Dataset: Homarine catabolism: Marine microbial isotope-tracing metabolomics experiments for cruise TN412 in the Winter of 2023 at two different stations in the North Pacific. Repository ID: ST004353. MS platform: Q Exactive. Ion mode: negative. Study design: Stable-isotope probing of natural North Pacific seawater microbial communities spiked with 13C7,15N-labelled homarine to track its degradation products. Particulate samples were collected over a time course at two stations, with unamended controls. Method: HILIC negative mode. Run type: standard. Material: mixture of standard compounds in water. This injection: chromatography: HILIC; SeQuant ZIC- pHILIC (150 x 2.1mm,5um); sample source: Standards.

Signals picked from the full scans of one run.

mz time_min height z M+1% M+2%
187.081 14.72 7.8e4 - - -
123.067 14.72 7.6e4 - - -
131.060 14.72 7.5e4 - - -
108.032 14.72 6.9e4 - - -
253.085 14.72 6.8e4 - - -
175.098 14.72 6.1e4 - - -
160.070 14.72 5.7e4 - - -
257.116 14.72 5.6e4 - - -
189.089 14.72 4.8e4 - - -
211.062 14.72 4.3e4 - - -
199.081 14.72 4.2e4 - - -
203.093 14.73 1.4e5 - - -
147.055 14.73 9.3e4 - - -
242.105 14.73 6.5e4 - - -
213.074 14.75 1.6e5 - - -
157.011 14.75 5.2e4 - - -
264.101 14.75 4.5e4 - - -
121.028 14.76 9.4e4 - - -
148.112 14.76 4.3e4 - - -
146.024 14.76 4.2e4 - - -
206.952 14.78 1.1e5 - - -
272.924 14.78 7.0e4 - - -
187.098 14.78 6.2e4 - - -
217.084 14.78 5.4e4 - - -
212.018 14.78 4.1e4 - - -
144.056 14.80 4.2e5 - - -
152.046 14.80 2.8e5 - - -
104.024 14.80 2.0e5 - - -
120.019 14.80 2.0e5 - - -
79.029 14.80 1.6e5 - - -
210.078 14.80 1.6e5 - - -
164.082 14.80 1.5e5 - - -
147.030 14.80 1.5e5 - - -
205.073 14.80 1.2e5 - - -
126.030 14.80 1.1e5 - - -
92.013 14.80 6.8e4 - - -
119.048 14.80 6.7e4 - - -
218.068 14.80 6.3e4 - - -
176.065 14.80 5.2e4 - - -
138.066 14.81 4.8e5 - - -
98.024 14.81 4.0e5 - - -
111.019 14.81 3.5e5 - - -
172.062 14.81 3.3e5 - - -
160.051 14.81 3.2e5 - - -
137.035 14.81 3.1e5 - - -
108.056 14.81 3.0e5 - - -
135.055 14.81 2.9e5 - - -
134.071 14.81 2.8e5 - - -
146.035 14.81 2.8e5 - - -
202.073 14.81 2.7e5 - - -
94.004 14.81 2.1e5 - - -
164.046 14.81 2.1e5 - - -
150.030 14.81 2.1e5 - - -
138.030 14.81 2.0e5 - - -
185.083 14.81 1.9e5 - - -
135.067 14.81 1.9e5 - - -
165.077 14.81 1.8e5 - - -
137.046 14.81 1.6e5 - - -
183.067 14.81 1.6e5 - - -
178.062 14.81 1.6e5 - - -
162.078 14.81 1.5e5 - - -
127.050 14.81 1.5e5 - - -
158.072 14.81 1.4e5 - - -
95.060 14.81 1.1e5 - - -
243.100 14.81 1.0e5 - - -
188.094 14.81 9.8e4 - - -
237.089 14.81 9.5e4 - - -
162.030 14.81 9.1e4 - - -
176.057 14.81 9.0e4 - - -
103.029 14.81 8.6e4 - - -
229.084 14.81 8.3e4 - - -
149.082 14.81 8.2e4 - - -
118.004 14.81 8.1e4 - - -
219.088 14.81 8.0e4 - - -
215.094 14.81 7.8e4 - - -
227.105 14.81 7.8e4 - - -
240.089 14.81 7.8e4 - - -
115.050 14.81 7.6e4 - - -
192.077 14.81 7.6e4 - - -
190.062 14.81 7.5e4 - - -
155.045 14.81 7.3e4 - - -
112.051 14.81 7.3e4 - - -
146.046 14.81 7.1e4 - - -
180.041 14.81 6.4e4 - - -
201.089 14.81 6.3e4 - - -
244.084 14.81 5.6e4 - - -
181.051 14.81 4.6e4 - - -
190.081 14.81 4.6e4 - - -
231.100 14.81 4.1e4 - - -
133.040 14.83 3.1e5 - - -
198.078 14.83 2.9e5 - - -
139.050 14.83 2.1e5 - - -
216.089 14.83 2.1e5 - - -
184.062 14.83 2.0e5 - - -
158.046 14.83 1.6e5 - - -
204.089 14.83 1.3e5 - - -
93.045 14.83 1.2e5 - - -
176.046 14.83 1.1e5 - - -
155.035 14.83 1.0e5 - - -
199.062 14.83 1.0e5 - - -
72.992 14.83 9.9e4 - - -
84.044 14.83 9.9e4 - - -
241.084 14.83 9.4e4 - - -
255.100 14.83 8.7e4 - - -
167.057 14.83 8.1e4 - - -
207.088 14.83 7.6e4 - - -
149.046 14.84 4.9e5 - - -
119.024 14.84 3.6e5 - - -
117.020 14.84 1.7e5 - - -
191.057 14.84 1.6e5 - - -
132.019 14.84 1.4e5 - - -
115.014 14.84 1.4e5 - - -
94.040 14.84 1.3e5 - - -
135.019 14.84 1.2e5 - - -
159.030 14.84 1.2e5 - - -
123.030 14.84 1.1e5 - - -
119.035 14.84 1.1e5 - - -
180.077 14.84 1.0e5 - - -
137.054 14.84 9.5e4 - - -
116.034 14.84 8.7e4 - - -
165.041 14.84 8.0e4 - - -
179.093 14.84 7.3e4 - - -
152.082 14.84 7.2e4 - - -
168.041 14.84 7.0e4 - - -
123.067 14.84 7.0e4 - - -
153.066 14.84 6.8e4 - - -
99.055 14.84 6.7e4 - - -
127.014 14.84 5.4e4 - - -
163.070 14.84 5.3e4 - - -
265.910 14.84 5.1e4 - - -
222.078 14.84 4.3e4 - - -
170.072 14.84 4.2e4 - - -
145.040 14.84 4.0e4 - - -
119.043 14.86 7.4e4 - - -
173.977 14.86 4.3e4 - - -
123.019 14.87 1.9e5 - - -
84.008 14.87 1.2e5 - - -
121.028 14.87 9.2e4 - - -
220.084 14.87 6.5e4 - - -
230.068 14.87 4.9e4 - - -
96.027 14.87 4.5e4 - - -
80.000 14.87 4.3e4 - - -
64.005 14.89 5.5e4 - - -
211.912 14.90 5.8e4 - - -
192.972 14.90 5.0e4 - - -
117.091 14.90 4.6e4 - - -
170.047 14.92 8.9e4 - - -
150.959 14.93 4.7e4 - - -
191.975 14.95 6.1e4 - - -
174.940 14.98 4.3e4 - - -
119.043 14.99 5.4e4 - - -
174.041 14.99 5.1e4 - - -
61.017 15.01 2.5e5 - - -
108.039 15.01 1.7e5 - - -
211.073 15.01 9.2e4 - - -
144.019 15.01 6.3e4 - - -
175.098 15.01 5.8e4 - - -
64.018 15.01 5.4e4 - - -
108.027 15.01 5.0e4 - - -
187.098 15.01 4.8e4 - - -
171.138 15.01 4.3e4 - - -
80.964 15.03 4.7e5 - - -
141.066 15.03 7.4e4 - - -
156.041 15.03 5.3e4 - - -
68.024 15.03 4.7e4 - - -
163.051 15.03 4.0e4 - - -
140.046 15.04 2.6e5 - - -
230.068 15.04 5.7e4 - - -
283.638 15.04 4.0e4 - - -
97.040 15.06 4.8e5 - - -
177.078 15.06 4.3e5 - - -
67.029 15.06 4.2e5 - - -
96.056 15.06 3.5e5 - - -
99.019 15.06 3.4e5 - - -
146.071 15.06 3.4e5 - - -
187.062 15.06 3.2e5 - - -
173.083 15.06 2.8e5 - - -
166.061 15.06 2.7e5 - - -
84.019 15.06 2.6e5 - - -
96.008 15.06 2.5e5 - - -
75.008 15.06 2.4e5 - - -
201.078 15.06 2.4e5 - - -
138.030 15.06 1.8e5 - - -
174.078 15.06 1.7e5 - - -
151.062 15.06 1.7e5 - - -
100.039 15.06 1.6e5 - - -
112.039 15.06 1.4e5 - - -
151.050 15.06 1.3e5 - - -
110.024 15.06 1.3e5 - - -
72.008 15.06 1.0e5 - - -
176.082 15.06 1.0e5 - - -
164.057 15.06 8.9e4 - - -
125.071 15.06 8.5e4 - - -
141.030 15.06 8.0e4 - - -
108.044 15.06 8.0e4 - - -
139.062 15.06 7.5e4 - - -
129.030 15.06 7.3e4 - - -
149.071 15.06 7.1e4 - - -
267.100 15.06 7.0e4 - - -
181.073 15.06 6.9e4 - - -
